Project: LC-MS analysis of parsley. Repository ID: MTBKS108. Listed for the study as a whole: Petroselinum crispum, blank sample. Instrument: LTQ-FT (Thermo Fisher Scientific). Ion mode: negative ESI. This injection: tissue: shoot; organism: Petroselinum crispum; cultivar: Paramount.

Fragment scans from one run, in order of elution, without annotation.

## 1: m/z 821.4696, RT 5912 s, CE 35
Major [>20%]	803.537,757.580,775.485,774.558,307.238,253.291,289.340
Minor [<20%]	786.734,737.143,524.814

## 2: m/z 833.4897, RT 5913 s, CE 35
Major [>20%]	539.369,577.305,786.451,721.631
Minor [<20%]	735.518,789.406,667.426,763.407,540.500,611.449

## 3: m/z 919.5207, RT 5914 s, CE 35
Major [>20%]	774.646,775.698,773.815
Minor [<20%]	505.393,506.377,487.392,488.364,432.375,431.372,413.329

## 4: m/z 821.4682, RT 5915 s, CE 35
Major [>20%]	775.350,757.253,289.231,803.678,785.320,490.365,802.800
Minor [<20%]	755.276,545.168,525.281

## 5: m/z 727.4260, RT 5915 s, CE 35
Major [>20%]	277.231,278.266,682.642,711.562
Minor [<20%]	710.449,291.229,424.388,468.290,685.424,406.304

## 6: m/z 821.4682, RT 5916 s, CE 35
Major [>20%]	775.496,776.412,786.706,525.328,289.250,806.979,778.750,757.526,803.944,804.739

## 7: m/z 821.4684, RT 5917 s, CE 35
Major [>20%]	775.336,289.276,803.419,757.175,307.292,774.471
Minor [<20%]	525.321,802.729,467.734,728.304

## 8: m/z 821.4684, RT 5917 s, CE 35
Major [>20%]	775.321,804.300,757.500,776.346,786.894,758.389,785.863,307.311,807.246,508.103

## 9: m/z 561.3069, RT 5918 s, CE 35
Major [>20%]	499.563,410.424,309.285,519.744,516.841,514.593,463.683,541.086,367.298,543.314

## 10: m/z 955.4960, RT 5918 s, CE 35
Major [>20%]	937.862,883.013,881.513,625.568,785.718,706.214,927.696,447.368
Minor [<20%]	913.713,623.784

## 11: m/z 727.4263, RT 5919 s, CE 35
Major [>20%]	278.309,644.991,599.589,277.253,683.400
Minor [<20%]	685.620,405.357,431.250,711.509,583.310

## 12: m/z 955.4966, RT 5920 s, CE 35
Major [>20%]	936.673,774.640,623.197,871.443,938.943,909.799,285.192,810.297,379.418,611.012

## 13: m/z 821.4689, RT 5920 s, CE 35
Major [>20%]	776.253,775.228,786.777,289.194,804.689,758.381,526.369,525.493,607.699
Minor [<20%]	290.119

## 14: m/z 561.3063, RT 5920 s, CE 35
Major [>20%]	543.653,552.533,477.328,489.221,433.431,455.239,525.291,543.014,279.286,451.660

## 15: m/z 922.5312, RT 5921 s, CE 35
Major [>20%]	775.605,776.562,774.763
Minor [<20%]	506.326,507.404,488.379,773.813,433.322,505.438,757.431

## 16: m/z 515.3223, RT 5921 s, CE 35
Major [>20%]	279.261,469.436,303.255,470.449,471.689,345.112
Minor [<20%]	497.475,499.664,387.694,453.824

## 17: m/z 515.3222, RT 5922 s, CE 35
Major [>20%]	497.272,469.380,295.136,190.959,453.156,474.357,498.509,457.557,499.565
Minor [<20%]	461.330

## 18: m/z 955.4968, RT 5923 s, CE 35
Major [>20%]	927.749,886.012,909.385,882.586,693.377
Minor [<20%]	870.975,803.825,783.340,699.635,700.838

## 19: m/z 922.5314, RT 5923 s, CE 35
Major [>20%]	775.634,774.755,776.691
Minor [<20%]	506.392,507.391,488.414,505.365,773.767,757.638,431.378

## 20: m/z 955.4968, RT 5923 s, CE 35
Major [>20%]	938.341,893.837,708.025
Minor [<20%]	914.411,772.478,855.672,614.156,910.290,626.296,464.928

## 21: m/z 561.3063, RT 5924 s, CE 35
Major [>20%]	543.543,491.584,542.734,483.244,514.750
Minor [<20%]	382.945,519.234,518.359,533.310,517.697

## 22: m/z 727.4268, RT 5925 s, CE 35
Major [>20%]	681.304,277.274,709.320,682.544,581.529,467.139,580.639,625.297
Minor [<20%]	439.373,500.433

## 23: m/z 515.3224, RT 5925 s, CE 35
Major [>20%]	497.410,268.773,469.483,500.156
Minor [<20%]	325.121,427.418,277.324,487.012,385.250,453.424

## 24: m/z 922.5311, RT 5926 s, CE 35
Major [>20%]	775.587,776.527,774.514
Minor [<20%]	506.346,507.347,773.612,505.375,488.488,432.354,487.460

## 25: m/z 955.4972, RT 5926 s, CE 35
Major [>20%]	795.956,700.827,878.510,824.749,928.399,870.729,769.652,646.501,829.802,938.885

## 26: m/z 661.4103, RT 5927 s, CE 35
Major [>20%]	615.293,597.443
Minor [<20%]	539.469,645.216,579.524,643.754,619.189,481.414,617.432,593.165

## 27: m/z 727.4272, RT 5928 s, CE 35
Major [>20%]	681.321,277.221,580.409,697.465,709.612,708.614,556.413
Minor [<20%]	695.588,680.302,710.478

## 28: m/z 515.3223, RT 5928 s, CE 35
Major [>20%]	469.980,472.042,501.460,458.758,425.703,386.331
Minor [<20%]	480.219,473.068,489.672,455.410

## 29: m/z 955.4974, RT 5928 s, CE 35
Major [>20%]	909.989,624.206,851.008,701.874,896.461,872.087,511.520,568.196,625.609,914.712

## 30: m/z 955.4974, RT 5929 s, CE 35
Major [>20%]	469.376
Minor [<20%]	425.171,413.495,323.788,505.532

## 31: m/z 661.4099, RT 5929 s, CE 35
Major [>20%]	615.382,539.442,597.359
Minor [<20%]	617.715,515.414,646.490,556.782,362.898,423.146,596.616

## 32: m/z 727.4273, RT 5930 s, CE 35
Major [>20%]	681.327,709.156,580.593
Minor [<20%]	709.833,663.270,697.462,291.228,297.216,691.403,701.926

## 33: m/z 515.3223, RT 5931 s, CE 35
Major [>20%]	470.274,498.493,499.436,468.095,472.545,496.978
Minor [<20%]	475.490,476.345,428.452,358.305

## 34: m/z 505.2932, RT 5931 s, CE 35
Major [>20%]	459.507,413.381
Minor [<20%]	487.409,257.104,458.773,431.258,460.753,344.290,502.171,463.427

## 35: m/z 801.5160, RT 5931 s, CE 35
Major [>20%]	487.375,505.375,413.346,431.388
Minor [<20%]	313.370,727.741,489.152,669.375

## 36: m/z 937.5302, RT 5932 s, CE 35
Major [>20%]	919.331,542.406,683.834,790.526,684.910,711.658,698.921,775.326,685.877,933.248

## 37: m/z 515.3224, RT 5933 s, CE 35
Major [>20%]	470.369,279.324,497.796
Minor [<20%]	472.275,498.462,234.973,449.094,499.227,473.653,447.382

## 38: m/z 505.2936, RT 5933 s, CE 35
Major [>20%]	459.422,431.274,486.675,487.568
Minor [<20%]	461.198,413.454,443.495,421.088,455.026,448.106

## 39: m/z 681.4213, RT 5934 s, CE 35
Major [>20%]	251.266,211.166,429.340,447.292
Minor [<20%]	637.252,487.132,417.440,253.034,597.599,663.234

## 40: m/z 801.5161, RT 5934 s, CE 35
Major [>20%]	505.462,487.352,413.298,431.454
Minor [<20%]	727.679,313.375,709.733,507.496,783.415,345.427

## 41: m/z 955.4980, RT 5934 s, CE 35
Major [>20%]	469.286
Minor [<20%]	413.416,939.544,913.523

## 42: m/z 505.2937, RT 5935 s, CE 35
Major [>20%]	459.369,486.808,431.348,461.526
Minor [<20%]	487.593,413.456,280.224,341.418,458.288,411.198

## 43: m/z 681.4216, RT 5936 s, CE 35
Major [>20%]	251.300,211.214,447.322,429.245
Minor [<20%]	417.478,597.690,487.150,253.116,621.468,637.565

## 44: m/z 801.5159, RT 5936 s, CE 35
Major [>20%]	505.452,487.372,413.418,431.301
Minor [<20%]	313.358,727.568,345.318

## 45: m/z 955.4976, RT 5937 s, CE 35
Major [>20%]	469.320
Minor [<20%]	939.724,505.373,425.473

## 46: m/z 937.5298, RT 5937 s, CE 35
Major [>20%]	756.014,790.792,922.154,789.987,890.860,920.444,919.674,923.230,791.561,861.439

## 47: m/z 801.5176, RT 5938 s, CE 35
Major [>20%]	505.384,487.346,413.336,506.416,488.406,431.365
Minor [<20%]	414.326,727.478,432.419,313.299

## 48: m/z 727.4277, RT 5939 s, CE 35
Major [>20%]	682.435,681.349,710.556
Minor [<20%]	709.665,429.391,435.378,556.419,686.836,515.436,211.230

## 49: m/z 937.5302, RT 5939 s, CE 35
Major [>20%]	920.838,922.122,683.647,791.847,893.374,524.388,891.617,869.800,608.240,690.664

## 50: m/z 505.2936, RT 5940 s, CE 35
Major [>20%]	459.507,461.965,293.174,462.658,277.294,489.330,267.922,432.446,478.183,431.368

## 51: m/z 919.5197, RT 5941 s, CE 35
Major [>20%]	773.546,505.366
Minor [<20%]	487.470,413.374,431.325,755.549

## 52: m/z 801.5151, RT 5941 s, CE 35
Major [>20%]	505.398,487.411,413.339,506.422,488.466,431.410,414.392
Minor [<20%]	313.306,432.506,756.373

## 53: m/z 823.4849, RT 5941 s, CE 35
Major [>20%]	763.638,805.549,787.568,776.704,786.605,583.435,777.671,748.564
Minor [<20%]	804.601,739.335

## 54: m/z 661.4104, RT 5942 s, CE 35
Major [>20%]	616.440,598.072,540.583,644.295,643.326,580.549
Minor [<20%]	617.372,539.625,416.745,582.418

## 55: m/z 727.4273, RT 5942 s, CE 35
Major [>20%]	682.307,681.297,698.331
Minor [<20%]	710.425,709.464,211.112,644.051,278.147,669.087,575.910

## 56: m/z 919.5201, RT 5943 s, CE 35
Major [>20%]	773.577
Minor [<20%]	505.395,487.419,431.401,755.571,413.421

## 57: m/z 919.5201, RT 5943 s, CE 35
Major [>20%]	773.548,774.561
Minor [<20%]	505.383,487.371,431.344,413.354,506.488,755.511,488.380,432.393

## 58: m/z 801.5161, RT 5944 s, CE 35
Major [>20%]	487.357,505.411,413.359,506.446,488.451,431.312
Minor [<20%]	414.388,313.376,432.395,727.617

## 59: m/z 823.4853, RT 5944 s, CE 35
Major [>20%]	763.632,805.523,787.632,776.668,738.419,804.461,750.585
Minor [<20%]	786.400,627.401,788.517

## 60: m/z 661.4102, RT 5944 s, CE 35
Major [>20%]	616.132,598.333,644.281,580.528,616.776,540.078
Minor [<20%]	618.203,620.470,406.160,476.001

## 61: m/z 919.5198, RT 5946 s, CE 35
Major [>20%]	773.562,505.395
Minor [<20%]	487.508,431.347,413.433,755.625

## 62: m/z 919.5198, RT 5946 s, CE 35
Major [>20%]	773.534,774.563,505.380
Minor [<20%]	487.393,431.403,506.398,413.402,755.580,488.324,756.490

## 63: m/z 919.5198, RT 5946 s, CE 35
Major [>20%]	774.552,775.544,773.712
Minor [<20%]	506.411,505.437,488.410,487.379,432.353,756.560,431.310

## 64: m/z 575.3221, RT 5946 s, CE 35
Major [>20%]	519.502,557.306,521.569
Minor [<20%]	277.334,479.410,531.215,281.285,459.384,530.550,515.572

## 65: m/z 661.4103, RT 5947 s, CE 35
Major [>20%]	616.500,598.343,540.483
Minor [<20%]	618.283,615.723,645.173,644.210,539.664,604.142,376.406

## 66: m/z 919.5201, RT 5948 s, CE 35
Major [>20%]	773.541,774.639,505.410
Minor [<20%]	487.346,431.328,506.439,413.400,755.544,488.345

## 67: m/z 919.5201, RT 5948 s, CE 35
Major [>20%]	774.621,775.595,773.800
Minor [<20%]	506.396,505.364,431.379,487.417,488.430,432.393,413.326

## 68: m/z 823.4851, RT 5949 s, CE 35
Major [>20%]	763.587,777.401,804.950,805.699,739.323,569.283
Minor [<20%]	806.564,818.848,786.966,289.767

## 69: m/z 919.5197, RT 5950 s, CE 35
Major [>20%]	774.601,775.524,773.741
Minor [<20%]	506.433,505.401,432.419,414.385,487.387,431.371,488.360

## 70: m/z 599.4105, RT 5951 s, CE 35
Major [>20%]	581.504
Minor [<20%]	563.382,457.421,555.604,541.201,539.508,541.827,419.388,395.396,285.141

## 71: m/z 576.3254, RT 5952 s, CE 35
Major [>20%]	558.472,520.366,522.518,307.332,532.429,530.328
Minor [<20%]	273.153,515.181,395.778,477.559

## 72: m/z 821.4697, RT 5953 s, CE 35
Major [>20%]	775.443,757.404,289.281
Minor [<20%]	668.428,645.173,524.999,803.248,686.041,786.107,249.314

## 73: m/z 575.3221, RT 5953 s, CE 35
Major [>20%]	520.384,532.218,533.280,558.101,529.910,522.620,277.251,315.215,561.446,245.790

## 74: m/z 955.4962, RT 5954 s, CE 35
Major [>20%]	781.696,936.922,938.993,866.779,710.247,927.556,606.597,809.794,938.044,811.514

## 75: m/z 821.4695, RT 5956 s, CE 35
Major [>20%]	775.328,289.295,757.291,525.238
Minor [<20%]	249.280,307.188,485.271,802.782,803.766,287.145

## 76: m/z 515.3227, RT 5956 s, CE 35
Major [>20%]	497.212,351.215,469.477,473.373,348.177,471.535,453.051,497.847,289.209,477.849

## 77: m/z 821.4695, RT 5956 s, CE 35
Major [>20%]	775.420,289.291,776.431,757.123,804.031,290.208
Minor [<20%]	758.184,507.249,525.370,249.173

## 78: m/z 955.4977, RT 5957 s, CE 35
Major [>20%]	923.411,624.534,938.225,854.310,759.610,642.327,937.514,862.865,801.324,413.201

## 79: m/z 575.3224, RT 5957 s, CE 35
Major [>20%]	532.162,520.569
Minor [<20%]	558.387,502.056,522.556,529.897,530.733,472.327,546.366,319.989

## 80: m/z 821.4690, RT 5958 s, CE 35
Major [>20%]	775.390,289.309,757.312
Minor [<20%]	802.581,249.152,525.063,507.274,307.230,803.834,774.315

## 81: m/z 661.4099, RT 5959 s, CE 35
Major [>20%]	615.261,597.381
Minor [<20%]	643.513,539.341,481.296,556.803,553.514,571.414,521.569,615.953

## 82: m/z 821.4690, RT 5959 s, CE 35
Major [>20%]	775.446,757.303,289.323,776.442,525.233,786.661,758.295,803.676
Minor [<20%]	507.271,249.234

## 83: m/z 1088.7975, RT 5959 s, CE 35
Major [>20%]	1043.636,1042.687,713.526
Minor [<20%]	759.739,1005.132,758.454,916.040,741.441,983.058,1053.849

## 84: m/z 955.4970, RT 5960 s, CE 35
Major [>20%]	937.238,918.596,569.085,907.244,887.775,277.258,753.419,809.852,802.256,445.523

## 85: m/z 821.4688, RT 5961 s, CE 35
Major [>20%]	775.289,289.208,757.259,776.281
Minor [<20%]	525.257,786.508,804.650,507.363,758.407,307.240

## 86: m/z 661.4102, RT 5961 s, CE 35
Major [>20%]	615.259,597.364
Minor [<20%]	539.320,579.530,557.513,643.312,521.481,619.510,601.989,617.636

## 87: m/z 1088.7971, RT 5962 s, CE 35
Major [>20%]	1043.672,1042.784,712.587,713.649,759.781,863.475
Minor [<20%]	1071.073,758.119,777.183,955.758

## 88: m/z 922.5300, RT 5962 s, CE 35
Major [>20%]	775.549,774.705,776.658
Minor [<20%]	506.403,505.406,507.401,773.577,757.529,489.449,432.394

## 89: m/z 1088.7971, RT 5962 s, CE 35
Major [>20%]	1044.846,1043.833,1071.906,504.546,760.423,1014.313,791.361
Minor [<20%]	523.609,616.685,924.554

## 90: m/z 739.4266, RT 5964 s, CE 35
Major [>20%]	693.398
Minor [<20%]	721.465,469.278

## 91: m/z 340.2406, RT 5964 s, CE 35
Major [>20%]	148.977,256.131
Minor [<20%]	189.165,271.289,188.082,203.221,296.343,321.367,174.171,297.124

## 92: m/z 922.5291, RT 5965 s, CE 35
Major [>20%]	775.571,774.571,776.634
Minor [<20%]	506.447,505.346,773.528,507.401,757.560,488.349,431.360

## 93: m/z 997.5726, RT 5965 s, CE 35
Major [>20%]	980.185,936.046,865.835,980.859,921.649,933.269,784.671,575.351,896.152,898.324

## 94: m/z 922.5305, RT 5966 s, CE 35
Major [>20%]	775.584,776.655,774.679
Minor [<20%]	506.397,507.436,773.668,489.461,488.409,757.620,432.406

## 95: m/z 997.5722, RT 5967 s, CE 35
Major [>20%]	979.302,533.724,915.819,932.464,745.207,965.625,797.172,909.506,953.595,609.447

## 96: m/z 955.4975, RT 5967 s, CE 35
Major [>20%]	661.659,810.395,939.424,910.490,948.539,381.428,914.801,793.390,924.471,668.526

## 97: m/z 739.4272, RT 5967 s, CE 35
Major [>20%]	693.392
Minor [<20%]	469.295,471.534,695.423,720.903,459.468,413.180,251.274

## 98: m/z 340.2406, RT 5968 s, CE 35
Major [>20%]	149.031,256.283
Minor [<20%]	271.260,188.093,203.142,189.142,322.240,321.355,323.222,174.057

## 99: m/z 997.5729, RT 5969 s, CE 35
Major [>20%]	849.521,953.808,933.338,823.960,980.736,493.504,979.883,851.433,627.484
Minor [<20%]	643.974

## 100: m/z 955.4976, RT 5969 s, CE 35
Major [>20%]	937.821,616.656,700.237,938.490,919.680,782.343,909.855,547.492,628.709,915.135

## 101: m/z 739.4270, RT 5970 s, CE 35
Major [>20%]	693.374
Minor [<20%]	469.267,721.191,459.507

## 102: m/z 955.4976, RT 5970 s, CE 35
Major [>20%]	469.277
Minor [<20%]	865.344,689.680,903.477,783.454,597.245,425.222

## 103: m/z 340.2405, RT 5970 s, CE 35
Major [>20%]	149.050,256.266,271.312,188.025
Minor [<20%]	203.210,189.128,321.289,322.314,325.389,161.062

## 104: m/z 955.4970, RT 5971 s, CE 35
Major [>20%]	634.984,938.000,920.090,867.536,911.902,559.592,853.724,804.387,539.555,821.743

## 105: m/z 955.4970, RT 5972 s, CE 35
Major [>20%]	469.373
Minor [<20%]	425.215,939.643,293.161,938.607

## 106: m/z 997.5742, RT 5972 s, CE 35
Major [>20%]	980.038,668.502,980.785,910.360
Minor [<20%]	812.702,952.749,926.511,840.760,915.455,645.035

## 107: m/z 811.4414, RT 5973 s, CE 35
Major [>20%]	775.368,793.404,757.632,478.260,639.295,245.296,353.378,765.500,525.366,772.891

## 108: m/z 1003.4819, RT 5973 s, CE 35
Major [>20%]	985.136,945.258,967.360,672.785,898.952,984.256,769.555,736.399,798.368,737.799

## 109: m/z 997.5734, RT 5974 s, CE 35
Major [>20%]	980.608,981.530
Minor [<20%]	984.055,668.485,962.764,979.670,818.648,479.483,812.810,844.880

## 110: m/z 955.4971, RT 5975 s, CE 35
Major [>20%]	469.362
Minor [<20%]	413.405,551.616,869.498,626.347,664.436,441.171,589.309,323.352

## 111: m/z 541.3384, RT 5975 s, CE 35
Major [>20%]	523.455
Minor [<20%]	467.442,481.568,340.754,495.222,295.243,509.598,483.539,500.999,456.677

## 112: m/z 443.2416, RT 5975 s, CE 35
Major [>20%]	387.416,425.282,382.772,407.366,388.374,144.982,353.219,397.972
Minor [<20%]	399.399,389.318

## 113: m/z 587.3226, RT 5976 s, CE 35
Major [>20%]	279.254
Minor [<20%]	569.454,543.418,568.634,304.859,570.330,293.351,554.187,275.014

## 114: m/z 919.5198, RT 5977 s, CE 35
Major [>20%]	773.611,505.433
Minor [<20%]	487.470,431.409,755.690,413.448

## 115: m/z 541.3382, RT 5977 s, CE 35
Major [>20%]	523.298
Minor [<20%]	496.440,497.709,287.068,509.409,524.550,301.084,277.285,495.653,481.364

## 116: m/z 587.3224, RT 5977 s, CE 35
Major [>20%]	279.329
Minor [<20%]	569.338,570.370,541.548,559.316

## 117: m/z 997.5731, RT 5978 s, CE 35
Major [>20%]	980.551,668.365,954.719
Minor [<20%]	966.323,460.163,798.405,570.378,951.644,543.367,598.526

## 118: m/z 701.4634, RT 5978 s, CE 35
Major [>20%]	555.491,683.638,685.695,684.808,447.434,686.651
Minor [<20%]	448.508,655.739,445.521,267.252
